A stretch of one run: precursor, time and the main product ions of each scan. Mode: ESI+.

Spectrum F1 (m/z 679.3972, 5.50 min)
59.0635 54
184.0738 100
185.0765 26
186.0774 10
621.3463 31

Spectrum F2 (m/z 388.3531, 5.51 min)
71.0874 2
89.0619 1
111.0438 4
116.9674 9
129.0562 9
147.0624 4
195.0337 12
259.1909 4
353.3181 3
371.2349 20
371.2961 5
371.3195 7
371.3391 1
388.3562 100

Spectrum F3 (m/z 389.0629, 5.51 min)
116.9682 28
134.9783 4
195.0358 100
371.0547 21
389.0675 8

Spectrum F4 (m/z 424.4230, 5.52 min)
59.0626 100
195.0369 4
239.1541 6
355.2521 4
364.2603 11
364.7556 5
424.4289 44

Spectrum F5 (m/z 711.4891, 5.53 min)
528.4739 65
652.4662 100

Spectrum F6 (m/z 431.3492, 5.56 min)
116.9687 15
137.0984 4
151.0750 6
163.1120 5
165.0546 5
165.0918 25
165.1198 4
166.0946 26
167.0704 28
167.0970 12
177.0906 6
178.0940 4
191.1076 6
193.0852 4
195.0362 62
203.1073 4
206.1245 6
207.1004 7
217.1228 4
220.1401 5
237.0830 100
403.3440 6

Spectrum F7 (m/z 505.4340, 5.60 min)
59.0626 100

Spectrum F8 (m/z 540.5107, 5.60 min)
59.0631 18
59.0720 3
59.0773 3
89.0607 11
133.0812 8
133.0920 1
177.1101 7
195.0312 2
221.1374 3
239.1534 7
283.1775 4
327.1996 21
372.9632 10
523.4155 20
538.7141 26
540.5142 100

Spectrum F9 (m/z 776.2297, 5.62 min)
73.0505 2
184.0717 18
185.0774 3
207.0313 4
223.0592 8
266.9980 8
281.0513 16
297.0845 10
299.0707 3
341.0183 17
355.0675 53
371.1002 46
415.0246 5
429.0870 25
445.1175 25
503.1069 15
519.1372 6
593.4499 12
717.4493 18
741.1970 23
749.5627 3
776.2271 100

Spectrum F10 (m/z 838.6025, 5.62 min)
184.0728 17
780.5493 100

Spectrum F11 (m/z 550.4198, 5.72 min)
147.0724 1
155.0119 2
221.0836 1
378.4134 22
396.4181 15
396.4435 2
476.3795 2
476.4035 2
507.3917 2
532.3882 4
532.4186 15
550.4253 100

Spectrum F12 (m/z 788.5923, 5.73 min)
184.0740 16
730.5366 100
788.5878 27

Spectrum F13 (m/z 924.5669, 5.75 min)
184.0732 10
730.5364 100
924.5596 29

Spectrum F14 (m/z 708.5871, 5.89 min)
86.0974 1
124.9997 5
184.0731 37
185.0785 11
186.0768 10
187.0803 5
188.0757 1
264.2675 5
502.5048 3
649.5126 4
685.5250 2
703.5567 2
703.5822 14
708.5820 100

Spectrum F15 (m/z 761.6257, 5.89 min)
184.0736 29
703.5726 100
761.6226 12

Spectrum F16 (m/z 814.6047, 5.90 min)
184.0733 14
756.5510 100
814.6000 19

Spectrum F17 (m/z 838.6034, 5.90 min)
184.0740 13
780.5508 100
838.6056 13

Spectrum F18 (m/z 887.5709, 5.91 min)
341.3037 12
627.5322 100
887.5662 14

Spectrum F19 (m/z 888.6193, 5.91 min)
184.0739 8
627.5291 4
628.5367 29
830.5653 100
888.6201 14

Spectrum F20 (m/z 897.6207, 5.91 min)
184.0739 19
703.5730 100

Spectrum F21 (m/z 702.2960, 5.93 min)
184.0732 100
185.0763 10
266.9951 6
281.0525 10
341.0129 4
355.0682 7

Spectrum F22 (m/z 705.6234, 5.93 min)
125.0002 4
184.0735 100
185.0769 46
186.0782 21
687.5674 8

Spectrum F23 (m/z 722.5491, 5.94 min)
86.0976 1
184.0717 2
185.0782 1
264.2680 1
280.2624 2
286.9371 1
462.7948 2
502.4949 9
503.4897 1
520.5069 9
631.0206 1
656.4343 1
682.4451 3
683.9847 1
693.0118 8
693.5160 1
720.2168 1
722.5462 100

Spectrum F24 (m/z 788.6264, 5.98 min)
184.0731 23
603.5312 17
647.5017 9
730.5351 8
770.6157 1
780.5556 1
788.6221 100

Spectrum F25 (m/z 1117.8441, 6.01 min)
184.0732 13
666.4898 17
667.4760 6
667.5029 4
703.5729 78
704.5576 13
704.5786 18
705.5850 4
725.5530 100
726.5540 56
727.5409 5
727.5710 4
727.6006 3
781.5606 4
804.5455 4
805.5610 8
806.5620 15
828.5166 4
828.5469 11
829.5095 4
829.5416 11
1117.8396 79

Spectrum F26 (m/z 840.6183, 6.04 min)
184.0734 14
782.5656 100

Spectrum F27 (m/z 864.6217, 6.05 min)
184.0735 11
806.5681 100
864.6175 19

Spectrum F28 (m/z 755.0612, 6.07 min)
146.9829 6
184.0732 100
185.0793 8
503.3284 5
542.4872 7
565.5186 41
566.5164 18
569.5195 6
666.4956 6
667.4706 9
703.5653 10
704.5696 15
704.5981 13
705.5744 11
725.5648 19
726.5554 35
726.5807 13
727.5649 28
728.5167 13
730.6182 5
745.4505 11
746.4747 6

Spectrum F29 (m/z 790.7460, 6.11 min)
184.0741 28
369.3529 100
404.3899 38
732.5538 82

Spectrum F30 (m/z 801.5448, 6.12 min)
184.0745 17
219.1747 41
502.3416 2
784.5081 2
784.5328 4
801.5501 100

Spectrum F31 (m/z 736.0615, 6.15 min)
124.9998 4
127.0031 4
184.0737 95
185.0765 30
186.0785 29
187.0835 5
522.5391 4
552.5399 8
552.5529 3
732.5502 22
736.0580 100

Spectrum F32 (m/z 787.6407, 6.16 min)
184.0733 28
727.5730 7
729.5869 100

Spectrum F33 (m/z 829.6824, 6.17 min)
146.9830 3
184.0742 13
624.5068 10
645.4843 11
646.4891 84
769.4785 9
770.4795 100
771.5715 26
829.6735 26

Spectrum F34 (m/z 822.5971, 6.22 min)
184.0739 25
764.5559 65
807.5669 3
822.5972 100

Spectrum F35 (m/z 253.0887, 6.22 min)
59.0637 39
116.9688 68
134.9788 5
195.0372 100
253.0888 8

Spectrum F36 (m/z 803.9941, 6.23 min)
184.0737 71
185.0764 7
745.4770 8
782.5638 92
783.5690 100
784.5695 33

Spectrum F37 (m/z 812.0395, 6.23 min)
184.0745 60
185.0785 18
186.0774 12
188.0831 5
627.5330 100
646.4725 4
754.5590 7
757.5417 3
758.4646 4
782.5682 7
783.5627 14
794.5774 8
800.5508 5
800.5796 9
806.5698 25
807.5702 10
807.5911 12

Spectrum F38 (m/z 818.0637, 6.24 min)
184.0736 51
185.0759 6
645.4774 19
646.4843 9
646.5104 4
759.5728 38
760.5656 6
769.4780 21
770.4716 17
806.5655 100
807.5714 94
808.5795 13
809.5765 15
810.5907 8
811.5977 5
818.0632 17

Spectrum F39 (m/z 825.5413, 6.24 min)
184.0741 12
185.0806 1
478.2508 1
478.3320 11
550.3282 12
623.4990 4
640.2674 1
697.4232 3
766.5404 4
766.5619 1
767.5745 32
782.5612 1
785.4475 1
806.5557 4
807.5361 2
807.5735 4
807.6467 2
808.5598 2
808.5947 3
809.5811 2
822.8839 2
825.5434 100

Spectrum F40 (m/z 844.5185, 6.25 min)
184.0745 6
185.0753 1
186.0758 2
627.5392 1
628.5410 2
661.4463 1
661.4694 1
785.4525 21
785.5620 4
785.5944 2
786.5843 26
813.5456 2
813.5571 1
827.5716 1
841.8716 1
844.5231 100

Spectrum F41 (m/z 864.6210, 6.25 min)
184.0736 11
806.5656 100
864.6206 14

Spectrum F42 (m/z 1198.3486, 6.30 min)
184.0716 21
758.5711 16
758.6044 4
759.5746 4
782.5676 100
783.5724 29
784.5799 7
804.5205 8
806.5499 29
806.5789 5
806.6041 11
807.5632 18
808.5842 10
829.5551 3
832.5782 70
833.5792 16
856.5625 4
1198.3561 12

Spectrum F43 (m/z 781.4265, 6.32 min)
146.9813 7
184.0729 100
185.0764 9
186.0777 3
575.5009 4
576.5043 12
597.4811 14
598.4866 43
621.4819 7
721.4767 13
722.4779 57
745.4701 8
758.5641 52
759.5659 27
760.5703 38
761.5723 27
762.5744 10

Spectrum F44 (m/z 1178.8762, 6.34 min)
184.0732 10
758.5652 85
759.5702 36
782.5658 100
783.5701 51
806.5670 13
807.5698 7
808.5817 5

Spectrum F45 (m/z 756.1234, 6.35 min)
184.0731 100
185.0798 7

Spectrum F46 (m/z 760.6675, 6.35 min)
86.0982 3
125.0009 7
184.0738 100
185.0767 58
186.0785 35
758.1325 13

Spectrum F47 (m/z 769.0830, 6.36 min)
184.0730 9
579.5336 100
580.5371 79
751.5488 6
752.5497 5
758.5688 13
759.5698 15
760.5719 19
761.5737 13
762.5817 4

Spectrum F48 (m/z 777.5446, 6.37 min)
184.0724 5
443.2655 1
478.2515 1
478.3285 11
490.2824 1
502.2647 1
502.3276 12
503.3304 2
575.4955 5
637.4183 2
649.4148 4
664.2671 2
737.4449 3
737.4738 1
758.5621 8
758.5878 1
759.5748 2
760.5673 1
772.5013 1
775.0181 1
775.0827 2
777.5418 100

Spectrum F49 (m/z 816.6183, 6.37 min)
184.0739 16
758.5674 100
816.6201 15

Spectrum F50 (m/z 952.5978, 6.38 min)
184.0732 10
758.5686 100
952.5963 22

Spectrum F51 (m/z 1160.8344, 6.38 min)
184.0735 22
597.4942 5
621.4848 3
720.5574 4
721.4667 13
722.4850 4
745.4769 4
758.5707 97
759.5700 35
759.6154 3
760.5660 4
771.5732 3
780.5497 100
781.5557 51
782.5651 69
783.5668 20
804.5536 49
805.5569 26
806.5764 8
1160.8378 43

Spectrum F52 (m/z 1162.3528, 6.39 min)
184.0735 10
758.5663 100
759.5694 15
760.5699 3
782.5698 16
783.5690 12
784.5789 7
806.5663 3
808.5805 50
809.5857 4

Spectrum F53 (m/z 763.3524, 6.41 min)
184.0732 100
185.0771 48
186.0786 51
187.0819 19
601.5681 5
622.4755 7
720.4548 5
758.5892 5
759.5692 6
760.5851 5

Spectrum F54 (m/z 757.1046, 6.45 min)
184.0730 100
185.0766 8

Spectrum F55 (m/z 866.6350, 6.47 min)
184.0736 11
808.5827 100
866.6346 16

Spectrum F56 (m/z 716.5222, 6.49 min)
184.0730 11
575.5001 100
716.5314 64

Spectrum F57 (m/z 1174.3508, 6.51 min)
184.0730 13
746.5654 28
747.4977 3
747.5608 4
758.5635 40
759.5590 8
772.5833 4
780.5439 28
781.5640 6
782.5662 12
784.5781 100
785.5867 13
786.5872 3
806.5610 51
807.5630 5
808.5781 9
809.5919 6
1174.3480 26

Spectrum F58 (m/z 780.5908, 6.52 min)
184.0734 72
185.0760 5
575.4999 4
597.4819 17
721.4757 20
758.5655 100
759.5690 91
760.5720 5

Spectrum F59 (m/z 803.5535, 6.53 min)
184.0727 14
443.2426 1
445.2579 1
478.2600 1
478.3300 6
502.3242 3
504.3454 4
528.3427 5
601.5125 3
675.4396 4
758.5561 2
763.4670 3
780.5392 1
782.5704 9
783.5581 2
784.5886 11
785.5819 4
786.5736 1
786.5923 1
796.5486 2
800.9791 2
803.5571 100

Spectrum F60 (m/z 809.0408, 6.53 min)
125.0000 5
184.0734 100
185.0768 5

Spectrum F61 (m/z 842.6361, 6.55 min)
184.0733 13
784.5797 100
842.6318 14

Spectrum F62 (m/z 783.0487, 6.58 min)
184.0737 100
185.0761 5
780.5430 3

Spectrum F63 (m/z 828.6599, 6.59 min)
184.0730 29
185.0753 2
385.2715 1
464.3116 2
623.4823 1
624.4881 2
643.5678 1
645.4761 10
674.4149 1
748.4787 1
769.4716 8
769.5993 5
770.5824 15
784.5821 5
806.5592 2
807.5616 1
808.5766 1
809.5933 2
810.6126 1
810.6548 5
825.9236 3
828.6619 100

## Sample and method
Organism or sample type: Homo sapiens
Study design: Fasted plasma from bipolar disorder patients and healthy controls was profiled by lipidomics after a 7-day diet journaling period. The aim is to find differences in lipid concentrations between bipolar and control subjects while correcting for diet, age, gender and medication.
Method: positive mode QTOF
Clinical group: bipolar disorder (type I)
Material: fasted plasma
Title: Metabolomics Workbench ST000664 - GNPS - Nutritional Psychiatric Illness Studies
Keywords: Metabolomics Workbench, ST000664, MS analysis
